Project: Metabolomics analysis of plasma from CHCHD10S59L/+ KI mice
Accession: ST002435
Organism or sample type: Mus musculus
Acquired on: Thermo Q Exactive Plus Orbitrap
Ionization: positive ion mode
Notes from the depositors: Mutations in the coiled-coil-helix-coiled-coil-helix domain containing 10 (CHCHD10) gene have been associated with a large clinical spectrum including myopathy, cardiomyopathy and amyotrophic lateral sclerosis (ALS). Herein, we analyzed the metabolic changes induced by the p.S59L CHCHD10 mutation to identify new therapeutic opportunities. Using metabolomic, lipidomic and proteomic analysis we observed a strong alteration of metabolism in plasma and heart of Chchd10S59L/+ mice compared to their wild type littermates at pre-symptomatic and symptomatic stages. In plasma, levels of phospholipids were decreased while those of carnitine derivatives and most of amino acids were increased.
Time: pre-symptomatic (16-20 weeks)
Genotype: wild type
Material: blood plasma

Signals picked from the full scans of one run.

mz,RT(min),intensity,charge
61.041,13.81,5.7e5,-
88.040,13.84,1.1e6,-
61.041,13.84,5.8e5,-
129.103,13.85,5.7e5,1
133.098,13.85,5.2e5,-
148.116,13.87,6.6e5,1
60.045,13.87,5.7e5,-
334.162,13.88,5.6e5,-
129.103,13.88,7.6e5,-
496.341,13.88,6.6e5,-
88.040,13.89,1.1e6,1
162.113,13.91,2.0e6,1
357.151,13.91,3.4e6,1
104.108,13.91,2.3e6,1
132.077,13.92,8.7e5,-
228.099,13.92,5.7e5,1
74.072,13.92,5.3e5,-
276.156,13.92,2.6e6,1
159.077,13.92,6.3e5,-
204.124,13.92,4.9e5,1
230.150,13.92,7.2e5,1
151.036,13.92,6.9e5,-
414.154,13.93,1.3e6,1
86.061,13.93,7.6e5,-
245.077,13.94,1.8e6,1
145.098,13.94,7.3e5,-
316.084,13.94,1.2e6,-
236.090,13.94,1.1e6,-
187.072,13.94,1.0e6,-
131.082,13.94,4.6e5,-
177.087,13.96,3.0e6,-
302.021,13.97,1.6e6,-
146.045,13.98,9.3e5,-
133.069,13.98,2.2e6,-
293.493,13.98,1.2e6,-
104.071,13.98,6.9e5,-
249.073,13.99,1.2e6,-
344.016,13.99,8.3e5,-
293.240,13.99,9.9e5,-
101.048,14.00,6.7e5,-
